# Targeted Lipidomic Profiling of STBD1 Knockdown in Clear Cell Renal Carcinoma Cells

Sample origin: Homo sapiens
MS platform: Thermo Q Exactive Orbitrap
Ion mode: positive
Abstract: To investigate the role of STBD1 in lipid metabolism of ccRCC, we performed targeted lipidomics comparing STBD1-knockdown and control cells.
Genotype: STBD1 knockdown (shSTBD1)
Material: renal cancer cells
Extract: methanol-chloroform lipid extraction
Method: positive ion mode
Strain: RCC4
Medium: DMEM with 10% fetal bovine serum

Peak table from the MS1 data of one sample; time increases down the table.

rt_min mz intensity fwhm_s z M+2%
11.99 864.6063 1.2e5 7 1 -
11.99 818.5648 9.3e4 11 1 -
11.99 633.5819 5.0e4 8 - -
11.99 1361.8659 3.5e4 7 - -
11.99 442.4007 2.5e4 15 - -
11.99 271.1904 2.4e4 54 - -
12.02 669.6653 5.4e5 7 1 -
12.02 690.6515 1.5e5 7 1 -
12.02 704.6671 1.3e5 7 1 -
12.02 1452.2574 1.1e5 10 1 -
12.02 747.7347 9.2e4 7 1 -
12.02 986.7510 9.0e4 7 - -
12.02 851.6371 7.4e4 15 1 -
12.02 1008.7320 6.6e4 7 - -
12.02 776.8088 6.3e4 51 1 -
12.02 733.7190 6.2e4 7 - -
12.02 788.6533 6.0e4 15 1 -
12.02 388.9077 5.3e4 49 - -
12.02 783.6098 3.8e4 7 - -
12.02 1339.8859 2.9e4 7 - -
12.02 615.4882 2.7e4 15 - -
12.05 837.6824 5.2e5 13 1 14
12.05 687.6567 1.6e5 7 1 -
12.05 684.5694 1.4e5 8 1 -
12.05 858.6804 1.3e5 8 1 -
12.05 844.5801 8.1e4 13 1 22
12.05 886.5541 3.0e4 13 - -
12.05 912.5696 2.7e4 15 - -
12.07 620.5986 2.9e5 7 1 -
12.07 602.5880 2.8e5 7 - -
12.07 982.7178 1.6e5 8 1 -
12.07 960.7362 1.5e5 6 1 -
12.07 905.6703 7.9e4 11 - -
12.07 627.5331 2.7e4 8 - -
12.07 809.6224 2.4e4 13 - -
12.10 822.5981 9.1e4 10 1 -
12.10 826.6323 7.6e4 17 1 -
12.10 812.6709 3.5e4 10 - -
12.13 789.6861 3.3e5 12 1 12
12.13 779.5117 1.7e5 10 1 26
12.13 675.5334 8.4e4 8 1 -
12.13 537.6089 6.0e4 8 - -
12.13 691.5074 4.8e4 5 - -
12.13 703.5851 4.8e4 10 - -
12.13 879.6564 2.8e4 6 - -
12.15 742.6839 2.8e4 8 - -
12.15 703.7200 2.8e4 8 - -
12.18 669.5441 5.4e5 7 1 11
12.18 605.5127 1.5e5 7 1 -
12.18 685.5179 1.1e5 7 1 -
12.18 664.5886 1.1e5 8 1 -
12.18 827.7030 5.9e4 17 1 -
12.18 563.6248 4.3e4 12 - -
12.18 651.6774 4.1e4 7 - -
12.21 631.5284 2.7e5 10 1 -
12.21 647.5023 6.0e4 12 1 -
12.21 1199.8140 4.9e4 8 1 -
12.21 1177.8331 4.8e4 7 1 -
12.24 649.6982 7.5e4 8 1 -
12.24 1184.8019 5.8e4 8 - -
12.24 784.6222 2.5e4 17 - -
12.27 657.5440 1.4e5 8 1 -
12.27 673.5177 3.2e4 7 - -
12.30 668.6557 3.1e5 7 1 -
12.30 644.5960 2.8e5 7 1 -
12.30 622.6141 2.4e5 7 1 -
12.30 801.6867 2.2e5 10 1 15
12.30 823.6688 7.6e4 10 1 -
12.30 690.6373 6.2e4 7 - -
12.30 894.6954 4.8e4 26 1 -
12.30 876.6861 4.2e4 12 1 -
12.32 850.6541 4.4e5 7 1 23
12.32 618.5802 3.7e5 7 1 -
12.32 596.5983 3.5e5 7 1 -
12.32 1118.7939 3.0e5 7 1 28
12.32 632.6346 3.0e5 7 1 -
12.32 677.5482 2.7e5 7 1 -
12.32 683.6816 1.8e5 5 - -
12.32 800.6538 1.4e5 16 1 -
12.32 902.6675 1.1e5 7 1 -
12.32 1226.7744 1.1e5 7 1 -
12.32 508.5457 9.8e4 6 - -
12.32 1216.7462 8.0e4 7 1 80
12.32 655.5667 7.9e4 5 - -
12.32 593.5986 7.8e4 6 1 -
12.32 856.6799 7.6e4 13 1 -
12.32 892.6385 7.0e4 7 1 38
12.32 473.2653 6.9e4 8 - -
12.32 935.7071 6.5e4 7 1 -
12.32 693.5227 6.3e4 15 - -
12.32 830.6660 5.1e4 20 1 -
12.32 822.6355 3.5e4 13 - -
12.32 615.5809 3.4e4 6 - -
12.32 672.5932 3.3e4 6 - -
12.32 389.4096 2.7e4 33 - -
12.35 824.6386 1.9e5 8 1 -
12.38 624.6295 4.1e5 8 1 -
12.38 688.6215 1.3e5 8 1 -
12.38 666.6399 8.8e4 6 - -
12.38 866.6236 5.6e4 6 - -
